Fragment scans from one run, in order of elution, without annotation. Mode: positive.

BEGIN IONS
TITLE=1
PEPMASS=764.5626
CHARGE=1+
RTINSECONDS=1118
184.027 100
480.403 3
524.379 11
579.554 4
623.499 24
END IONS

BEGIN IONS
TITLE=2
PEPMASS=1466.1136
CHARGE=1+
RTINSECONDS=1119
732.548 60
733.561 100
734.531 54
746.526 8
747.551 14
748.549 9
916.611 6
917.646 5
1407.014 5
END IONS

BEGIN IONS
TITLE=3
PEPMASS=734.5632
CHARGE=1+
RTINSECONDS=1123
184.070 100
185.045 33
186.016 12
END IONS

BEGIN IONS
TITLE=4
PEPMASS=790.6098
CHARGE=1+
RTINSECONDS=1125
184.064 47
524.376 4
605.606 13
649.572 12
731.380 3
732.576 100
END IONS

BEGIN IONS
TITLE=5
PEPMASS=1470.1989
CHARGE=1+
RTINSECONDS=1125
732.570 75
733.580 75
737.422 4
738.680 56
739.687 51
746.566 9
747.590 8
753.685 4
914.248 5
915.589 92
916.628 100
END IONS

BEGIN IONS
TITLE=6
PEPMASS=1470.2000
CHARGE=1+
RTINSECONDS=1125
732.579 82
738.604 62
746.601 9
752.764 3
915.547 100
916.495 4
END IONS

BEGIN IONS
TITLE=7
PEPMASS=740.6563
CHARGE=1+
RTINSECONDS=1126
184.074 100
185.078 25
186.079 10
END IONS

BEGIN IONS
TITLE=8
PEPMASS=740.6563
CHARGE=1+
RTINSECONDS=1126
184.064 100
185.061 26
186.122 10
599.648 5
722.673 17
END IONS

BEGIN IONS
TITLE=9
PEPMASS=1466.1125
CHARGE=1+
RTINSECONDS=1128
732.487 59
733.539 100
734.531 55
746.468 8
747.526 11
748.552 9
916.623 4
917.602 4
1406.978 5
END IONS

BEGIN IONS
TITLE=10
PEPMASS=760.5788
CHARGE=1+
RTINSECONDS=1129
146.983 4
184.075 100
185.078 23
186.079 9
577.567 26
701.560 10
END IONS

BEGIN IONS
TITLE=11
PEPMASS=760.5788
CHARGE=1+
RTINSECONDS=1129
184.039 44
185.025 11
186.045 4
577.611 4
701.522 100
END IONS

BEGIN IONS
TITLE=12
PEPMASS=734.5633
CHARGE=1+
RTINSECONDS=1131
184.037 100
185.050 31
186.038 11
482.363 4
END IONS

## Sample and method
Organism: Homo sapiens
MS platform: LTQ Orbitrap Velos
Preparation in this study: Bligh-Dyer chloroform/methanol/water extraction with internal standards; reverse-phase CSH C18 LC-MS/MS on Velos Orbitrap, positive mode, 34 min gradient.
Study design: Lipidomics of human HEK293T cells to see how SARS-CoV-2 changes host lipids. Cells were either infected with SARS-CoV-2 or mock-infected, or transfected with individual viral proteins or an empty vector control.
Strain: HEK293T
Time: 48 h
Treatment: viral protein M plasmid
Material: cells
Dataset: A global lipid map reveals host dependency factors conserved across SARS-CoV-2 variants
